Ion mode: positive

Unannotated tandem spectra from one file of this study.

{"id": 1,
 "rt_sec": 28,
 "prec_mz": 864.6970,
 "mzs": [864.6967,863.6912],
 "intensities": [997,999]}

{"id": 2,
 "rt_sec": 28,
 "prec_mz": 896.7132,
 "mzs": [896.7129],
 "intensities": [999]}

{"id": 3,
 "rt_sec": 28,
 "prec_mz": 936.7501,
 "mzs": [936.7496],
 "intensities": [999]}

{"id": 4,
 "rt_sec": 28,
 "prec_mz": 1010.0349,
 "mzs": [1010.0349],
 "intensities": [999]}

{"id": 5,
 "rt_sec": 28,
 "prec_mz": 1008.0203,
 "mzs": [1008.0200],
 "intensities": [999]}

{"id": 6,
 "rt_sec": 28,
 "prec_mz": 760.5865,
 "mzs": [760.5875],
 "intensities": [999]}

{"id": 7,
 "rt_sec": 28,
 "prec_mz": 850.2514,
 "mzs": [850.2513],
 "intensities": [999]}

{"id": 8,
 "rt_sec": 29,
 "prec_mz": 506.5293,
 "mzs": [506.5285],
 "intensities": [999]}

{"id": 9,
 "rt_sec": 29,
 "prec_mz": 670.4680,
 "mzs": [670.4678],
 "intensities": [999]}

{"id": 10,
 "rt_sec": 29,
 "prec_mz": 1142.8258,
 "mzs": [1142.8252,1140.8114,1139.8019,1138.7992],
 "intensities": [999,790,103,169]}

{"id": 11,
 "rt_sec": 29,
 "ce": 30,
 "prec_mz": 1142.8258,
 "mzs": [506.5291,505.5172,504.5137,268.2998,267.2874,266.2840,256.2633,239.2367,109.1016,97.1016,95.0860,85.1017,83.0861,81.0705],
 "intensities": [999,116,73,203,27,43,26,15,19,33,24,13,35,17]}

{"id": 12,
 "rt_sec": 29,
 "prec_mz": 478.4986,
 "mzs": [478.4984],
 "intensities": [999]}

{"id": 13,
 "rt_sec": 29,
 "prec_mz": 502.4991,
 "mzs": [502.4994],
 "intensities": [999]}

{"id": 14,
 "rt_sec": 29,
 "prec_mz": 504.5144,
 "mzs": [504.5142],
 "intensities": [999]}

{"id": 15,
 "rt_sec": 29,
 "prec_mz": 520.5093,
 "mzs": [520.5085],
 "intensities": [999]}

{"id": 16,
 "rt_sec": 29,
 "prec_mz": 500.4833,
 "mzs": [500.4837],
 "intensities": [999]}

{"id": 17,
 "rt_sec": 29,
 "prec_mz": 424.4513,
 "mzs": [424.4514],
 "intensities": [999]}

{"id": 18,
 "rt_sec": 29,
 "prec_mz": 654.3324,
 "mzs": [654.3321],
 "intensities": [999]}

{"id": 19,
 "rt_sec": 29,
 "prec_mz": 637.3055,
 "mzs": [637.3054],
 "intensities": [999]}

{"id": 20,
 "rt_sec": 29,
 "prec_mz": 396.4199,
 "mzs": [396.4199],
 "intensities": [999]}

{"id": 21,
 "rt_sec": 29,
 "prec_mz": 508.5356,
 "mzs": [506.5288,505.5173,504.5142,503.5023,502.4989,478.4983,338.3415,310.3101,296.2582,284.2938,284.2849,283.2814,282.2791,281.2677,280.2641,265.2525,256.2634,254.2478],
 "intensities": [214,90,234,17,49,21,22,21,35,19,17,194,999,19,99,20,42,33]}

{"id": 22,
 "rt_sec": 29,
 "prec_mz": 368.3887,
 "mzs": [368.3888],
 "intensities": [999]}

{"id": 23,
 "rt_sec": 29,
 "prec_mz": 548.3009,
 "mzs": [548.3008],
 "intensities": [999]}

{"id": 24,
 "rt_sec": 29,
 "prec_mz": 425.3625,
 "mzs": [425.3626,424.3629],
 "intensities": [999,13]}

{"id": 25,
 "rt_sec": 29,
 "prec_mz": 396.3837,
 "mzs": [396.3839],
 "intensities": [999]}

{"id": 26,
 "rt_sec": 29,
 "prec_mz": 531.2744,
 "mzs": [531.2744],
 "intensities": [999]}

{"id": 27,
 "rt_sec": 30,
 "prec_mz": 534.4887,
 "mzs": [534.4885],
 "intensities": [999]}

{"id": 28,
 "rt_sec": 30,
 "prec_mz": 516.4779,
 "mzs": [516.4781],
 "intensities": [999]}

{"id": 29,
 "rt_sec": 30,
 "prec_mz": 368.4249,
 "mzs": [368.4250],
 "intensities": [999]}

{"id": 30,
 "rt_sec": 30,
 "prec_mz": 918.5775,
 "mzs": [918.5776],
 "intensities": [999]}

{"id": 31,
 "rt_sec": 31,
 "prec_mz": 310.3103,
 "mzs": [310.3100],
 "intensities": [999]}

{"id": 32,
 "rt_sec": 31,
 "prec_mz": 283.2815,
 "mzs": [283.2812,281.2676,280.2641,279.2325,278.2484,270.2791,268.2634,268.2272,265.2525,263.2369,257.2667,256.2634,255.2511,254.2478,247.2419,245.2262,242.2477,228.2321],
 "intensities": [999,167,875,112,82,59,83,45,116,124,56,314,51,286,29,28,34,49]}

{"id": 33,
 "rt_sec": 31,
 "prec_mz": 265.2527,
 "mzs": [265.2525],
 "intensities": [999]}

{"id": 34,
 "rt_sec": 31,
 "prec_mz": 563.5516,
 "mzs": [563.5510],
 "intensities": [999]}

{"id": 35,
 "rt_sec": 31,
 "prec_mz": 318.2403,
 "mzs": [318.2404],
 "intensities": [999]}

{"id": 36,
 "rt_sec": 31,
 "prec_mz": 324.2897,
 "mzs": [324.2895],
 "intensities": [999]}

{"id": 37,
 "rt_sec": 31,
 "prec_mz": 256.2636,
 "mzs": [256.2636,254.2633],
 "intensities": [999,5]}

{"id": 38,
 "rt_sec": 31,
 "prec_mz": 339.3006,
 "mzs": [339.3005],
 "intensities": [999]}

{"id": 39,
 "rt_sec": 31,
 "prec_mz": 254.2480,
 "mzs": [254.2478,253.2522],
 "intensities": [999,7]}

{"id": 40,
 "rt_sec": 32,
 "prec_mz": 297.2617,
 "mzs": [297.2609,296.2586],
 "intensities": [197,999]}

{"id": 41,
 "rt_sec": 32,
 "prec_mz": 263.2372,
 "mzs": [263.2372],
 "intensities": [999]}

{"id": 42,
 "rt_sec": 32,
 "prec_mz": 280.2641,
 "mzs": [280.2644],
 "intensities": [999]}

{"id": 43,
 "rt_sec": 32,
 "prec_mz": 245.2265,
 "mzs": [245.2265],
 "intensities": [999]}

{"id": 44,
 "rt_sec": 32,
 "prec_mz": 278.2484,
 "mzs": [278.2484],
 "intensities": [999]}

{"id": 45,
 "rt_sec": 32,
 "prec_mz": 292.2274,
 "mzs": [292.2281],
 "intensities": [999]}

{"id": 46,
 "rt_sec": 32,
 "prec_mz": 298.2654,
 "mzs": [296.2590,295.2474,294.2439,293.2315,292.2281,283.2826,282.2793,281.2676,281.1393,280.2644,279.2331,278.2490,270.2433,268.2278,263.2376,256.2640,254.2485,252.2328],
 "intensities": [999,29,150,33,167,120,615,115,25,580,75,27,26,77,66,72,47,33]}

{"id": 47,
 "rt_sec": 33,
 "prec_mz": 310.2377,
 "mzs": [310.2382,306.2432],
 "intensities": [999,11]}

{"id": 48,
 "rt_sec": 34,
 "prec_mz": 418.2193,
 "mzs": [416.2140,415.2128,312.2536,310.2380,298.2741,297.2620,296.2587,295.2466,294.2433,292.2276,283.2826,282.2793,281.2675,281.1390,280.2642,268.2276,256.2639,254.2483],
 "intensities": [268,999,15,22,23,26,127,15,78,25,48,237,26,31,129,14,21,22]}

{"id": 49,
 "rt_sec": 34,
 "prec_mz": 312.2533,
 "mzs": [312.2534,308.2583],
 "intensities": [999,23]}

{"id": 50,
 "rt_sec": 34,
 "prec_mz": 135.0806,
 "mzs": [135.0806,131.0857],
 "intensities": [999,16]}

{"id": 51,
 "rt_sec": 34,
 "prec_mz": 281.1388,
 "mzs": [281.1388],
 "intensities": [999]}

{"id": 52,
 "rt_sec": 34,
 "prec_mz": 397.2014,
 "mzs": [397.2015],
 "intensities": [999]}

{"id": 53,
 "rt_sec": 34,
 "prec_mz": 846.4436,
 "mzs": [846.4440],
 "intensities": [999]}

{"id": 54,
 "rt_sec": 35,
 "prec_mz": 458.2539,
 "mzs": [458.2539,457.2586],
 "intensities": [999,36]}

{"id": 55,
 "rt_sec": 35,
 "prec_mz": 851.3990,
 "mzs": [851.3984],
 "intensities": [999]}

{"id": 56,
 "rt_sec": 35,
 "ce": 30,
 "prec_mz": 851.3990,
 "mzs": [437.1937],
 "intensities": [999]}

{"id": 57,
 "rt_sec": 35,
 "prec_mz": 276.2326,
 "mzs": [276.2328],
 "intensities": [999]}

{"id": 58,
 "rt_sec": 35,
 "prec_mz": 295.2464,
 "mzs": [295.2464,294.2432],
 "intensities": [196,999]}

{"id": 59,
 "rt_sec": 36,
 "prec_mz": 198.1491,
 "mzs": [198.1491],
 "intensities": [999]}

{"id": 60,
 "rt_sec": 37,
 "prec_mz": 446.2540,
 "mzs": [446.2538],
 "intensities": [999]}

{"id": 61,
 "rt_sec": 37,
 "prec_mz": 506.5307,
 "mzs": [506.5302],
 "intensities": [999]}

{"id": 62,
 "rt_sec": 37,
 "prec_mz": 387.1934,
 "mzs": [387.1933],
 "intensities": [999]}

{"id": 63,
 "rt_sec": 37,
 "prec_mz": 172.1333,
 "mzs": [172.1333,168.1384],
 "intensities": [999,16]}

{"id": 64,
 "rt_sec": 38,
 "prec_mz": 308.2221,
 "mzs": [308.2220],
 "intensities": [999]}

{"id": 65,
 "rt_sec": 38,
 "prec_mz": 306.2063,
 "mzs": [306.2062,304.2016],
 "intensities": [999,75]}

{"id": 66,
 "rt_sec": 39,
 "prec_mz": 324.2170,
 "mzs": [324.2170],
 "intensities": [999]}

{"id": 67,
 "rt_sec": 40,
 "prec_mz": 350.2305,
 "mzs": [350.2302],
 "intensities": [999]}

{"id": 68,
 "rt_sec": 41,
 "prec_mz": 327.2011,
 "mzs": [327.2013],
 "intensities": [999]}

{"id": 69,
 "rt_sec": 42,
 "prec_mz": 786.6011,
 "mzs": [786.6008],
 "intensities": [999]}

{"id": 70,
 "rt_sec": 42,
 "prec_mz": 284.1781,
 "mzs": [284.1781,283.1750],
 "intensities": [147,999]}

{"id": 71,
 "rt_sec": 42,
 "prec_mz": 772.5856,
 "mzs": [772.5858],
 "intensities": [999]}

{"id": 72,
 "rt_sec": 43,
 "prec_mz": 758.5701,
 "mzs": [758.5700],
 "intensities": [999]}

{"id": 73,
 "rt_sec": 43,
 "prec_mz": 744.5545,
 "mzs": [744.5546],
 "intensities": [999]}

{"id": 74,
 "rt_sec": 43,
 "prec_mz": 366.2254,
 "mzs": [366.2252],
 "intensities": [999]}
